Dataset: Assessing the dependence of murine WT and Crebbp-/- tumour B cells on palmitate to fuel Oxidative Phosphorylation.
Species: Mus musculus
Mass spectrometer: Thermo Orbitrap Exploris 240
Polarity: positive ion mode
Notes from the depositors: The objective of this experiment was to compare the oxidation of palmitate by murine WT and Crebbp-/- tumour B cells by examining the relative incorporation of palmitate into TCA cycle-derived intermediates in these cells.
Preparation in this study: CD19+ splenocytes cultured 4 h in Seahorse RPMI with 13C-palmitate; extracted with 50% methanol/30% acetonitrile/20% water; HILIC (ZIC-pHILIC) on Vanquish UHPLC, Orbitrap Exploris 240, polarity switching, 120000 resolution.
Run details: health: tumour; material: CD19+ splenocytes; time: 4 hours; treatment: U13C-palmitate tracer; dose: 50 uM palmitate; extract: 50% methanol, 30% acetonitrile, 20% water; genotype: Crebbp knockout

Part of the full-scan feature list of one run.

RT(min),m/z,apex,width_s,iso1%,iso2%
7.87,240.123,5.4e4,7,-,-
7.87,684.173,5.2e4,8,-,-
7.88,317.077,1.3e5,7,-,-
7.88,323.094,1.0e5,9,-,-
7.88,485.128,6.4e4,8,-,-
7.88,338.342,5.4e4,19,-,-
7.90,463.146,1.4e5,8,-,-
7.90,538.104,7.8e4,7,-,-
7.90,855.741,7.5e4,8,-,-
7.90,182.085,6.5e4,38,-,-
7.90,165.147,6.3e4,29,-,-
7.90,258.153,5.9e4,10,-,-
7.90,134.058,5.8e4,7,-,-
7.90,88.039,5.7e4,8,-,-
7.90,494.140,5.4e4,6,-,-
7.91,344.149,4.2e5,8,-,-
7.91,581.140,2.3e5,9,-,-
7.91,388.113,1.6e5,9,-,-
7.91,116.034,1.6e5,8,-,-
7.91,301.112,1.4e5,8,-,-
7.91,349.067,1.2e5,7,-,-
7.91,449.131,1.1e5,6,-,-
7.91,528.165,9.2e4,9,-,-
7.91,212.034,7.5e4,12,-,-
7.91,241.216,6.9e4,29,-,-
7.91,299.258,5.3e4,10,-,-
7.91,301.100,5.1e4,4,-,-
7.93,87.055,5.1e5,8,-,-
7.93,177.025,3.8e5,8,-,-
7.93,637.136,3.7e5,8,29,-
7.93,426.048,3.2e5,9,-,-
7.93,133.063,1.6e5,4,-,-
7.93,303.061,1.1e5,6,-,-
7.93,695.134,8.1e4,8,-,-
7.93,171.017,7.3e4,7,-,-
7.93,244.118,7.0e4,18,-,-
7.93,212.143,6.2e4,10,-,-
7.93,524.088,5.7e4,6,-,-
7.95,155.043,5.7e5,8,-,-
7.95,370.052,5.6e5,10,18,-
7.95,856.142,7.7e4,16,-,-
7.95,366.131,6.7e4,7,-,-
7.96,186.124,1.0e6,23,-,-
7.96,90.055,9.7e5,4,-,-
7.96,383.218,9.6e5,498,-,-
7.96,132.066,8.4e5,4,-,-
7.96,228.196,5.9e5,425,17,-
7.96,192.138,5.1e5,6,-,-
7.96,257.150,4.9e5,104,-,-
7.96,365.207,4.4e5,27,-,-
7.96,241.155,3.8e5,504,21,17
7.96,213.123,3.7e5,181,11,-
7.96,223.144,3.7e5,11,-,-
7.96,116.071,3.5e5,4,-,-
7.96,222.113,3.5e5,170,19,-
7.96,126.022,3.3e5,6,-,-
7.96,88.076,2.7e5,53,-,-
7.96,270.148,2.7e5,4,-,-
7.96,323.175,2.2e5,4,-,-
7.96,332.186,2.1e5,7,-,-
7.96,113.071,2.1e5,29,-,-
7.96,353.207,1.8e5,4,-,-
7.96,133.080,1.7e5,7,-,-
7.96,136.062,1.7e5,4,-,-
7.96,228.123,1.6e5,15,-,-
7.96,152.047,1.5e5,86,-,-
7.96,405.200,1.5e5,13,-,-
7.96,394.353,1.5e5,4,-,-
7.96,327.008,1.5e5,26,-,-
7.96,100.039,1.3e5,4,-,-
7.96,198.124,1.3e5,19,-,-
7.96,204.123,1.3e5,6,-,-
7.96,447.691,1.3e5,4,62,-
7.96,188.092,1.2e5,14,-,-
7.96,172.133,1.2e5,432,-,-
7.96,109.076,1.1e5,21,-,-
7.96,220.133,1.1e5,31,-,-
7.96,206.102,1.1e5,18,-,-
7.96,289.139,1.0e5,20,-,-
7.96,92.071,1.0e5,28,-,-
7.96,297.243,9.6e4,6,-,-
7.96,482.405,9.1e4,19,-,-
7.96,182.190,9.0e4,8,-,-
7.96,405.173,8.9e4,6,-,-
7.96,206.139,8.6e4,30,-,-
7.96,256.166,8.4e4,9,-,-
7.96,424.363,8.1e4,10,-,-
7.96,855.942,8.1e4,11,-,-
7.96,385.197,8.0e4,28,-,-
7.96,261.160,7.9e4,27,-,-
7.96,158.081,7.7e4,66,-,-
7.96,406.223,7.7e4,15,-,-
7.96,208.133,7.0e4,13,-,-
7.96,286.201,7.0e4,21,-,-
7.96,283.165,6.8e4,6,-,-
7.96,255.232,6.5e4,7,-,-
7.96,240.171,6.3e4,34,-,-
7.96,136.087,6.3e4,11,-,-
7.96,198.112,6.2e4,19,-,-
7.96,236.128,6.2e4,21,-,-
7.96,328.202,6.1e4,8,-,-
7.96,286.238,6.0e4,8,-,-
7.96,175.108,5.9e4,10,-,-
7.96,202.107,5.7e4,17,-,-
7.96,158.154,5.5e4,10,-,-
7.96,294.133,5.5e4,8,-,-
7.96,225.148,5.2e4,10,-,-
7.96,253.180,5.2e4,9,-,-
7.96,290.072,5.2e4,6,-,-
7.96,208.170,5.1e4,7,-,-
7.98,107.081,2.8e5,4,-,-
7.98,128.071,6.6e4,60,-,-
7.99,686.099,2.4e5,13,27,-
8.01,150.067,8.3e5,6,-,-
8.01,855.841,1.6e5,16,-,-
8.01,875.205,8.9e4,11,-,-
8.01,73.791,8.2e4,11,-,-
8.01,469.071,7.4e4,7,-,-
8.02,161.107,8.3e5,31,-,-
8.02,332.562,2.6e5,11,-,-
8.02,301.143,1.4e5,8,-,-
8.02,139.018,1.2e5,15,-,-
8.02,323.145,7.7e4,9,-,-
8.02,211.169,5.7e4,30,-,-
8.04,149.064,6.8e5,5,-,-
8.04,563.143,1.1e5,10,-,-
8.04,317.154,9.8e4,11,-,-
8.04,557.126,5.6e4,10,-,-
8.05,107.081,1.1e6,8,-,-
8.05,148.080,6.4e5,7,-,-
8.05,152.074,4.9e5,5,-,-
8.05,108.084,3.6e5,8,-,-
8.05,126.103,2.1e5,4,-,-
8.05,486.281,1.9e5,11,27,-
8.05,326.108,8.6e4,7,-,-
8.05,346.038,7.5e4,8,-,-
8.05,333.083,6.6e4,13,-,-
8.07,313.108,5.1e5,11,-,-
8.07,153.077,3.5e5,4,-,-
8.07,615.175,3.0e5,7,31,-
8.07,312.105,2.4e5,11,-,-
8.07,352.055,2.3e5,12,-,-
8.07,309.089,1.3e5,13,-,-
8.07,89.070,1.2e5,10,-,-
8.07,318.169,1.2e5,9,34,-
8.07,179.048,1.1e5,8,-,-
8.07,655.155,9.6e4,9,-,-
8.07,215.158,7.1e4,62,-,-
8.07,659.139,6.4e4,6,-,-
8.07,199.133,5.4e4,16,-,-
8.07,374.037,5.2e4,13,-,-
8.08,95.061,1.1e6,6,10,-
8.08,118.086,1.0e6,7,-,-
8.08,102.055,3.6e5,5,-,-
8.08,311.101,3.2e5,10,-,-
8.08,637.157,2.7e5,6,22,-
8.08,346.047,2.2e5,10,-,-
8.08,856.041,7.6e4,9,-,-
8.08,473.120,5.4e4,5,-,-
8.08,188.958,5.1e4,6,-,-
8.10,541.161,6.5e5,11,21,9
8.10,132.057,4.9e5,4,-,-
8.10,106.050,3.9e5,3,-,-
8.10,306.075,1.9e5,11,-,-
8.10,345.084,9.4e4,11,-,-
8.10,335.090,9.0e4,16,-,-
8.10,386.069,9.0e4,8,-,-
8.10,105.068,7.6e4,8,-,-
8.10,177.033,7.5e4,15,-,-
8.10,524.196,7.1e4,15,-,-
8.10,76.021,6.2e4,11,-,-
8.10,730.267,5.8e4,10,-,-
8.10,76.076,5.2e4,15,-,-
8.10,312.093,5.1e4,6,-,-
8.12,212.103,4.5e5,12,-,-
8.12,493.091,9.8e4,9,-,-
8.12,213.148,6.5e4,26,-,-
8.12,163.133,5.8e4,26,-,-
8.12,752.249,5.7e4,8,-,-
8.13,195.088,1.6e5,29,-,-
8.13,329.174,1.4e5,8,-,-
8.13,361.183,1.1e5,6,-,-
8.13,768.123,1.0e5,12,-,-
8.13,262.144,6.2e4,18,-,-
8.15,215.103,1.4e5,14,-,-
8.15,148.055,1.4e5,9,-,-
8.15,212.137,1.2e5,12,-,-
8.15,119.090,9.9e4,11,-,-
8.15,340.081,8.0e4,10,-,-
8.15,226.107,6.6e4,25,-,-
8.16,297.120,8.4e4,7,-,-
8.16,334.087,6.3e4,11,-,-
8.16,283.165,5.7e4,13,-,-
8.16,175.133,5.3e4,7,-,-
8.18,213.092,3.5e5,18,-,-
8.18,363.162,2.4e5,6,40,-
8.18,123.055,2.3e5,18,-,-
8.18,105.065,2.1e5,9,-,-
8.18,135.067,1.7e5,8,-,-
8.18,332.080,1.5e5,12,-,-
